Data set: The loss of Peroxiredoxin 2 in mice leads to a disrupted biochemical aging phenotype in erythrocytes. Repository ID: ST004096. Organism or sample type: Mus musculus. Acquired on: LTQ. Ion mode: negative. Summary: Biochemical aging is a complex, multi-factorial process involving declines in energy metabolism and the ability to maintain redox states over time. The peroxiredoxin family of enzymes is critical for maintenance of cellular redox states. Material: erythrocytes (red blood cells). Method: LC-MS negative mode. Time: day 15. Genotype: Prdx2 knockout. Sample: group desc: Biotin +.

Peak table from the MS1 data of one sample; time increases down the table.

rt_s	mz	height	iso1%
366	885.0	8.2e3	-
366	477.5	7.6e3	-
366	695.1	6.9e3	-
366	361.2	6.4e3	-
366	709.3	4.4e3	-
366	668.1	4.2e3	-
366	578.7	3.3e3	-
366	495.4	3.3e3	-
367	518.6	1.2e4	-
367	857.2	1.2e4	-
367	805.5	1.0e4	-
367	830.2	8.1e3	-
367	694.1	7.7e3	-
367	884.0	6.1e3	-
367	342.4	6.0e3	-
367	291.3	5.7e3	-
367	461.1	4.8e3	-
367	788.4	4.6e3	-
367	462.3	4.3e3	-
367	388.8	3.7e3	-
367	493.2	2.9e3	-
367	561.6	1.5e4	-
367	407.3	1.0e4	-
367	442.7	9.3e3	-
367	652.9	9.1e3	-
367	666.7	8.3e3	-
367	352.5	6.5e3	-
367	854.1	6.5e3	-
367	701.6	5.2e3	-
367	273.2	4.0e3	-
367	904.8	3.4e3	-
367	719.6	1.1e4	-
367	142.4	7.4e3	-
367	676.9	7.4e3	-
367	653.9	6.4e3	-
367	776.7	5.4e3	-
367	908.1	4.5e3	-
367	494.6	4.4e3	-
367	383.5	3.9e3	-
368	400.2	1.0e4	-
